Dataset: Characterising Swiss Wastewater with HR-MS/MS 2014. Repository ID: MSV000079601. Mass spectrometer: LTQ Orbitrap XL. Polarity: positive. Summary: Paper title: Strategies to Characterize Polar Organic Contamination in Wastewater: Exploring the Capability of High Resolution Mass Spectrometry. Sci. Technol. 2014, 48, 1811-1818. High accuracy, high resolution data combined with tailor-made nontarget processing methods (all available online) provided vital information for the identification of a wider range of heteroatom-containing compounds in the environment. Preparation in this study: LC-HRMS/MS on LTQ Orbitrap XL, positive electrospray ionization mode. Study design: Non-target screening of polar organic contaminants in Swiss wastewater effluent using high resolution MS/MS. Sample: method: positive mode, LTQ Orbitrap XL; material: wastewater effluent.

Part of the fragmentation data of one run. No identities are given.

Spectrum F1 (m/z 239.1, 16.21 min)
182.0 <1.00>
207.0 <0.44>
195.1 <0.31>
220.9 <0.26>
197.0 <0.24>
193.1 <0.22>
90.9 <0.20>
183.0 <0.14>
109.1 <0.05>
146.8 <0.05>
177.2 <0.05>
133.1 <0.04>
166.1 <0.04>
88.9 <0.04>
162.9 <0.04>
163.8 <0.04>
171.2 <0.04>
142.9 <0.03>

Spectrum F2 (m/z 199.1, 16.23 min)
166.9 <1.00>
126.0 <0.69>
181.0 <0.35>
71.9 <0.33>
124.9 <0.28>
154.9 <0.20>
140.9 <0.15>
110.9 <0.15>
96.9 <0.14>
84.9 <0.13>
134.9 <0.12>
139.0 <0.12>
143.0 <0.11>
109.0 <0.09>
170.9 <0.09>
127.9 <0.08>
129.0 <0.07>
73.9 <0.06>

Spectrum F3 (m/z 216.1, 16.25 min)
174.0 <1.00>
199.0 <0.26>
183.9 <0.16>
171.1 <0.15>
198.1 <0.15>
187.0 <0.10>
171.9 <0.07>
200.6 <0.05>
173.0 <0.04>
160.2 <0.04>
188.1 <0.04>
197.6 <0.04>
132.9 <0.03>
157.0 <0.03>
180.9 <0.02>
141.7 <0.02>

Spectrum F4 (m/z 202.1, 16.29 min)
145.9 <1.00>
169.9 <0.34>
185.0 <0.20>
184.1 <0.12>
132.0 <0.12>
124.0 <0.10>
174.1 <0.06>
156.9 <0.04>

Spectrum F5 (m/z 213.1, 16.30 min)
180.9 <1.00>
71.9 <0.53>
152.7 <0.47>
141.0 <0.45>
78.1 <0.43>
135.0 <0.38>
171.1 <0.29>
195.0 <0.29>
97.0 <0.22>
139.1 <0.19>
72.9 <0.18>
177.1 <0.14>
82.9 <0.14>
121.1 <0.13>
167.0 <0.12>
185.0 <0.12>
87.9 <0.10>
98.8 <0.08>

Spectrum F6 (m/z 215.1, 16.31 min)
170.8 <1.00>
182.8 <0.29>
186.8 <0.29>
105.9 <0.19>
151.0 <0.18>
197.0 <0.14>
84.8 <0.10>
140.8 <0.09>
158.9 <0.09>
114.9 <0.07>
185.9 <0.05>
200.9 <0.05>
197.9 <0.05>
184.9 <0.05>
172.9 <0.04>
138.9 <0.04>
171.8 <0.02>
102.0 <0.02>

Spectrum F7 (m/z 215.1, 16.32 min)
158.9 <1.00>
85.0 <0.21>
140.9 <0.18>
130.9 <0.09>
112.9 <0.07>
127.0 <0.05>
176.9 <0.05>
117.0 <0.04>
143.0 <0.04>
168.1 <0.03>
83.3 <0.03>
137.8 <0.03>
78.7 <0.03>
68.7 <0.03>
104.4 <0.03>
51.1 <0.03>
174.2 <0.03>
66.8 <0.03>

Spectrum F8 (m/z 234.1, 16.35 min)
217.0 <1.00>
148.0 <0.32>
205.9 <0.28>
188.0 <0.20>
175.0 <0.18>
146.0 <0.16>
160.0 <0.15>
176.0 <0.12>
215.9 <0.10>
120.0 <0.07>
202.0 <0.05>
189.7 <0.05>
147.2 <0.04>
198.9 <0.04>
205.2 <0.04>
192.0 <0.04>
203.1 <0.04>
150.0 <0.03>

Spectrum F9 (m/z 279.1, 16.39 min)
200.9 <1.00>
204.8 <0.55>
148.9 <0.52>
247.0 <0.48>
260.9 <0.07>
233.0 <0.05>
222.9 <0.03>
210.8 <0.03>
204.2 <0.03>
246.4 <0.02>
219.1 <0.02>

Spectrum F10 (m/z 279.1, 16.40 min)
149.0 <1.00>
279.1 <0.83>
117.0 <0.17>
201.0 <0.17>
247.1 <0.15>
85.0 <0.09>
63.3 <0.07>
155.3 <0.06>
157.6 <0.06>
66.3 <0.06>
206.4 <0.05>
172.7 <0.05>
77.0 <0.05>
52.0 <0.05>
70.4 <0.05>
90.7 <0.05>
61.8 <0.05>
86.8 <0.05>

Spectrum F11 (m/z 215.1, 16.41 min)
170.8 <1.00>
187.0 <0.30>
182.9 <0.29>
151.0 <0.26>
140.8 <0.19>
197.0 <0.15>
159.0 <0.11>
105.9 <0.09>
184.9 <0.08>
84.8 <0.07>
131.0 <0.04>
186.0 <0.03>
157.9 <0.03>
168.8 <0.02>
112.9 <0.02>
145.0 <0.02>

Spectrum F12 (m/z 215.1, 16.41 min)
158.9 <1.00>
85.0 <0.22>
140.9 <0.20>
130.9 <0.08>
112.9 <0.06>
127.0 <0.05>
117.0 <0.05>
145.0 <0.04>
111.3 <0.03>
176.9 <0.03>
106.1 <0.03>
62.4 <0.03>
92.3 <0.03>
208.1 <0.03>
139.7 <0.02>
140.0 <0.02>
55.3 <0.02>
168.9 <0.02>

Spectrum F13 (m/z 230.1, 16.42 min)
174.0 <1.00>
188.0 <0.18>
197.8 <0.18>
212.8 <0.12>
155.9 <0.07>
212.1 <0.05>
102.8 <0.04>
186.8 <0.03>
195.0 <0.03>
151.8 <0.02>

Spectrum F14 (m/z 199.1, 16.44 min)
166.9 <1.00>
126.0 <0.75>
181.2 <0.23>
124.9 <0.21>
72.0 <0.20>
154.9 <0.18>
84.9 <0.18>
111.1 <0.17>
170.9 <0.13>
141.1 <0.12>
135.0 <0.11>
96.9 <0.07>
143.0 <0.06>
113.0 <0.06>
108.8 <0.06>
139.0 <0.05>
142.5 <0.05>
156.0 <0.05>

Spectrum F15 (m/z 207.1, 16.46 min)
150.9 <1.00>
132.9 <0.64>
88.9 <0.36>
144.9 <0.33>
174.9 <0.32>
165.0 <0.20>
189.0 <0.19>
72.0 <0.14>
90.9 <0.13>
129.1 <0.08>
148.9 <0.04>
146.0 <0.04>
192.0 <0.04>
162.2 <0.03>
147.1 <0.03>
131.8 <0.03>
163.0 <0.03>
125.1 <0.03>

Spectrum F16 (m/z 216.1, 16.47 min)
173.9 <1.00>
198.2 <0.22>
156.9 <0.21>
199.0 <0.19>
171.1 <0.18>
172.8 <0.11>
171.9 <0.09>
184.2 <0.09>
145.9 <0.08>
186.9 <0.07>
159.9 <0.05>
133.0 <0.05>
96.1 <0.04>
137.8 <0.03>
188.0 <0.03>
182.8 <0.03>
69.0 <0.02>

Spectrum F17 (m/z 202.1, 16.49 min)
145.9 <1.00>
169.9 <0.45>
123.8 <0.15>
131.9 <0.10>
184.9 <0.09>
157.1 <0.03>
174.0 <0.03>
156.1 <0.02>
102.0 <0.02>
188.0 <0.02>

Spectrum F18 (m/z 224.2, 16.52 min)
184.1 <1.00>
170.1 <0.85>
208.1 <0.23>
142.0 <0.10>
194.0 <0.10>
198.2 <0.07>
179.8 <0.06>
211.0 <0.06>
209.2 <0.06>
144.1 <0.05>
137.1 <0.04>
128.0 <0.04>
123.1 <0.04>
94.8 <0.03>
163.0 <0.02>
176.9 <0.02>
113.0 <0.02>

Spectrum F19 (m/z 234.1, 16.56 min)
216.9 <1.00>
147.9 <0.36>
160.0 <0.20>
175.0 <0.14>
188.1 <0.14>
206.0 <0.10>
176.0 <0.09>
216.1 <0.07>
201.8 <0.06>
146.0 <0.05>
119.1 <0.05>
172.2 <0.04>
147.0 <0.04>
159.0 <0.03>
205.2 <0.03>
118.0 <0.03>
174.0 <0.03>
98.8 <0.03>

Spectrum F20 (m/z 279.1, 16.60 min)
201.0 <1.00>
204.7 <0.59>
247.0 <0.42>
148.8 <0.34>
261.1 <0.07>
173.1 <0.04>
246.5 <0.03>
223.1 <0.03>
243.2 <0.02>
232.9 <0.02>
219.0 <0.02>

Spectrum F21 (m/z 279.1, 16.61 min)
149.0 <1.00>
279.1 <1.00>
247.1 <0.17>
201.0 <0.16>
171.1 <0.09>
193.1 <0.09>
219.1 <0.08>
137.9 <0.07>
225.9 <0.07>
75.9 <0.07>
87.9 <0.06>
188.9 <0.06>
54.9 <0.06>
57.5 <0.06>
65.3 <0.06>
104.1 <0.06>
161.8 <0.05>
266.4 <0.05>

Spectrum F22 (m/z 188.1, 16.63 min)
146.0 <1.00>
170.1 <0.55>
156.1 <0.26>
159.9 <0.20>
132.1 <0.15>
158.2 <0.11>
130.1 <0.08>
88.8 <0.07>
82.8 <0.07>
160.6 <0.06>
170.8 <0.06>
89.3 <0.04>
119.1 <0.04>
173.1 <0.03>
88.1 <0.03>
113.0 <0.03>
145.4 <0.03>
128.2 <0.03>

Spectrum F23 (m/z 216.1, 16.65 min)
173.9 <1.00>
199.1 <0.17>
171.0 <0.14>
198.1 <0.14>
156.8 <0.08>
173.0 <0.07>
159.9 <0.07>
186.0 <0.07>
145.0 <0.05>
183.9 <0.04>
165.1 <0.04>
110.0 <0.04>
152.2 <0.03>
158.1 <0.03>
132.9 <0.03>
84.9 <0.03>
162.9 <0.02>
171.8 <0.02>

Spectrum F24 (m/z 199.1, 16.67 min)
166.9 <1.00>
125.9 <0.60>
71.9 <0.33>
181.0 <0.25>
111.1 <0.20>
125.0 <0.20>
84.8 <0.18>
154.8 <0.17>
134.9 <0.15>
109.0 <0.09>
171.0 <0.07>
141.0 <0.06>
156.1 <0.05>
152.9 <0.04>
100.0 <0.04>
87.1 <0.04>
138.8 <0.03>
182.1 <0.02>

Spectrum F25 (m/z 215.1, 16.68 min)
170.8 <1.00>
186.9 <0.39>
182.8 <0.26>
151.0 <0.18>
140.9 <0.12>
158.8 <0.10>
197.0 <0.10>
84.8 <0.09>
106.0 <0.06>
114.8 <0.04>
185.8 <0.03>
169.1 <0.03>
82.8 <0.02>
144.9 <0.02>
172.0 <0.02>

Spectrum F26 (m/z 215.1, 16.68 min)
158.9 <1.00>
85.0 <0.26>
140.9 <0.18>
130.9 <0.10>
127.0 <0.08>
112.9 <0.07>
106.1 <0.03>
60.5 <0.03>
105.6 <0.03>
89.3 <0.02>
56.8 <0.02>
168.9 <0.02>
62.3 <0.02>
84.7 <0.02>
65.4 <0.02>
52.4 <0.02>
79.3 <0.02>
209.5 <0.02>

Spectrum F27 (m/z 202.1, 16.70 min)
145.9 <1.00>
169.9 <0.31>
124.0 <0.21>
185.0 <0.20>
174.0 <0.13>
166.1 <0.06>
184.0 <0.05>
132.0 <0.04>
171.6 <0.04>
96.2 <0.03>
175.1 <0.03>
101.9 <0.02>

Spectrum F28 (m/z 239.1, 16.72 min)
182.0 <1.00>
206.9 <0.43>
195.0 <0.33>
221.0 <0.19>
196.9 <0.14>
90.9 <0.11>
203.0 <0.08>
179.0 <0.08>
133.1 <0.07>
171.0 <0.07>
78.1 <0.07>
71.9 <0.04>
221.7 <0.04>
179.9 <0.04>
146.9 <0.04>
183.0 <0.04>
211.2 <0.03>
125.0 <0.03>

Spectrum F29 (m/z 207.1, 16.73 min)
151.0 <1.00>
133.0 <0.48>
88.9 <0.33>
145.0 <0.29>
174.9 <0.21>
165.0 <0.21>
72.0 <0.15>
189.1 <0.08>
137.0 <0.07>
90.9 <0.06>
174.0 <0.04>
100.9 <0.03>
63.0 <0.03>
190.0 <0.03>
179.1 <0.02>
178.2 <0.02>
177.0 <0.02>

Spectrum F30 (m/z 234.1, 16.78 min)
216.9 <1.00>
148.0 <0.36>
205.9 <0.25>
146.0 <0.20>
160.0 <0.15>
175.0 <0.15>
176.0 <0.12>
188.0 <0.09>
158.1 <0.08>
216.2 <0.05>
225.3 <0.05>
201.9 <0.04>
178.0 <0.04>
140.0 <0.03>
193.2 <0.03>
149.0 <0.03>
123.1 <0.03>
159.1 <0.02>
